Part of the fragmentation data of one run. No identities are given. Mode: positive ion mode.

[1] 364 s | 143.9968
BIG PEAKS: 84.960; 121.966
MID-SIZE PEAKS: 60.958; 62.929; 79.018; 88.023; 103.956; 122.019
SMALL PEAKS: 56.965; 70.013; 97.008; 102.970; 120.024; 120.964

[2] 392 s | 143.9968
BIG PEAKS: 79.018; 121.966
MID-SIZE PEAKS: 60.958; 62.929; 70.013; 84.960; 88.023; 103.956; 122.019
SMALL PEAKS: 56.965; 102.970; 120.023; 120.965

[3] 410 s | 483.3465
BIG PEAKS: 483.344
MID-SIZE PEAKS: 341.306; 342.307
SMALL PEAKS: 61.956; 61.989; 62.060; 63.039; 288.878

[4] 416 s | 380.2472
BIG PEAKS: 321.210; 339.221; 357.231
MID-SIZE PEAKS: 123.044; 340.224
SMALL PEAKS: 56.966; 108.022; 151.175; 188.788; 201.772; 313.132; 320.815; 322.216; 339.181; 345.018; 346.201; 361.274

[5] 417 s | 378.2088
BIG PEAKS: 337.182; 355.193
MID-SIZE PEAKS: 335.166; 338.185
SMALL PEAKS: 72.937; 333.151; 336.171; 353.178; 356.198; 378.208

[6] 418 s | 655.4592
BIG PEAKS: 337.183; 355.194
MID-SIZE PEAKS: 335.168; 338.185
SMALL PEAKS: 62.942; 84.943; 305.237; 336.178; 354.195; 356.198; 407.146

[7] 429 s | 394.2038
BIG PEAKS: 371.188
MID-SIZE PEAKS: 123.044; 353.176
SMALL PEAKS: 60.920; 89.041; 134.954; 351.159; 375.288

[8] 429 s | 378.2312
BIG PEAKS: 337.205; 355.215
MID-SIZE PEAKS: 373.226
SMALL PEAKS: 61.895; 88.118; 102.049; 183.884; 191.075

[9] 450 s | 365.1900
BIG PEAKS: 301.146; 319.156
MID-SIZE PEAKS: 279.105; 281.120; 283.135; 299.131
SMALL PEAKS: 54.925; 58.001; 59.996; 110.851; 176.122; 336.373

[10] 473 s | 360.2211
BIG PEAKS: 319.194; 337.205
MID-SIZE PEAKS: 320.199
SMALL PEAKS: 98.011; 124.149; 338.211; 352.844; 360.220

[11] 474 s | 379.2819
BIG PEAKS: 379.282
MID-SIZE PEAKS: 315.163
SMALL PEAKS: 111.931; 180.074; 197.021; 239.129

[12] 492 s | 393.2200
BIG PEAKS: 329.177
MID-SIZE PEAKS: 307.135; 309.149; 311.165; 327.162; 347.188
SMALL PEAKS: 112.118; 122.830; 181.126; 232.225; 261.828; 330.179

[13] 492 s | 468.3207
BIG PEAKS: 468.319
MID-SIZE PEAKS: 319.259
SMALL PEAKS: 129.157; 172.050; 250.816

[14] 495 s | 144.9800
BIG PEAKS: 121.966
MID-SIZE PEAKS: 62.929; 103.955
SMALL PEAKS: 144.982

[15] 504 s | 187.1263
BIG PEAKS: 88.022; 122.964; 187.123
SMALL PEAKS: 51.926; 53.949; 83.086; 116.107; 145.979

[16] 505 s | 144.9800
BIG PEAKS: 121.966
MID-SIZE PEAKS: 62.929; 103.955
SMALL PEAKS: 120.965; 144.982

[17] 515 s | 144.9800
BIG PEAKS: 121.966
MID-SIZE PEAKS: 62.929; 103.955
SMALL PEAKS: 120.965; 144.982

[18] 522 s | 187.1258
BIG PEAKS: 88.021; 122.964; 187.123
SMALL PEAKS: 103.120; 145.981

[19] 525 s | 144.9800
BIG PEAKS: 121.966
MID-SIZE PEAKS: 62.929; 103.956
SMALL PEAKS: 120.965; 144.982

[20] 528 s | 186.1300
BIG PEAKS: 186.128
MID-SIZE PEAKS: 88.022; 122.964
SMALL PEAKS: 83.086; 145.981

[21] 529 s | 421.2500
BIG PEAKS: 357.208
MID-SIZE PEAKS: 335.167; 337.181; 339.199; 355.194; 375.218
SMALL PEAKS: 72.937; 147.129; 358.209; 376.224

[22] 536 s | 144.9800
BIG PEAKS: 121.966
MID-SIZE PEAKS: 62.929; 103.955
SMALL PEAKS: 120.965; 144.982

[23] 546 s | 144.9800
BIG PEAKS: 121.966
MID-SIZE PEAKS: 62.929; 103.956
SMALL PEAKS: 120.965; 144.982

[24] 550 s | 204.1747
BIG PEAKS: 113.964
MID-SIZE PEAKS: 131.974; 204.175
SMALL PEAKS: 72.937; 90.948; 112.967; 154.990

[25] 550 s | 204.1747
BIG PEAKS: 113.964
MID-SIZE PEAKS: 131.974; 204.175
SMALL PEAKS: 72.937; 90.948; 154.990

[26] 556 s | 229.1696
BIG PEAKS: 229.170
MID-SIZE PEAKS: 228.174
SMALL PEAKS: 228.232; 229.147

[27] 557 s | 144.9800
BIG PEAKS: 121.966
MID-SIZE PEAKS: 62.929; 103.955
SMALL PEAKS: 120.965; 144.982

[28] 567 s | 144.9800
BIG PEAKS: 121.966
MID-SIZE PEAKS: 62.929; 103.956
SMALL PEAKS: 120.965; 144.982

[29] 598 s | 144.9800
BIG PEAKS: 121.966
MID-SIZE PEAKS: 62.929; 103.955
SMALL PEAKS: 120.965; 144.982

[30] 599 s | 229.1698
BIG PEAKS: 229.170
SMALL PEAKS: 54.363; 73.773; 141.148; 141.382; 156.456

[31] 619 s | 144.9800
BIG PEAKS: 121.966
MID-SIZE PEAKS: 62.929; 103.956
SMALL PEAKS: 120.965; 144.982

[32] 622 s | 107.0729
BIG PEAKS: 107.073
SMALL PEAKS: 58.052; 68.005; 91.054

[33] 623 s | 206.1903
BIG PEAKS: 115.964; 206.191
MID-SIZE PEAKS: 133.974
SMALL PEAKS: 51.901; 64.017; 89.033; 98.064; 116.972; 156.992; 184.002

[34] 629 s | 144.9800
BIG PEAKS: 121.966
MID-SIZE PEAKS: 62.929; 103.955
SMALL PEAKS: 120.965

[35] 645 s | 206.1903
BIG PEAKS: 115.964; 206.190
MID-SIZE PEAKS: 133.975
SMALL PEAKS: 50.980; 51.018; 165.991; 184.002

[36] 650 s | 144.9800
BIG PEAKS: 121.966
MID-SIZE PEAKS: 62.929; 103.956

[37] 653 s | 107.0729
BIG PEAKS: 107.073
MID-SIZE PEAKS: 53.039; 79.054
SMALL PEAKS: 52.051

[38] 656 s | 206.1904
BIG PEAKS: 115.964; 206.190
MID-SIZE PEAKS: 133.975
SMALL PEAKS: 156.991; 165.990; 184.001

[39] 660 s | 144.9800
BIG PEAKS: 121.966
MID-SIZE PEAKS: 62.929; 103.955
SMALL PEAKS: 120.965; 144.982

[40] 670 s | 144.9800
BIG PEAKS: 121.966
MID-SIZE PEAKS: 62.929; 103.956
SMALL PEAKS: 120.965; 144.982

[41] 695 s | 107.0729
BIG PEAKS: 107.073
SMALL PEAKS: 59.222; 66.810; 67.450; 79.124; 96.288

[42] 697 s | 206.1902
BIG PEAKS: 115.964; 206.190
MID-SIZE PEAKS: 133.975
SMALL PEAKS: 165.991; 184.002

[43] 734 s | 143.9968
BIG PEAKS: 84.960; 121.966; 122.019
MID-SIZE PEAKS: 97.008; 102.970; 120.024
SMALL PEAKS: 60.958; 62.929; 78.997; 83.930; 84.938; 102.013; 102.948; 103.955; 120.965; 120.981

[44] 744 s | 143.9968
BIG PEAKS: 84.960; 122.019
MID-SIZE PEAKS: 97.008; 102.970; 120.024; 121.966
SMALL PEAKS: 102.948; 120.981

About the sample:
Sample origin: Rattus
MS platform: Q Exactive
Preparation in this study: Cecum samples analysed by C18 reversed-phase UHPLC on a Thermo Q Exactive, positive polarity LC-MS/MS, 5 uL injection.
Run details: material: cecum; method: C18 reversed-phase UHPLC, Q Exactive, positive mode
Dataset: SEED - Rat Cecum
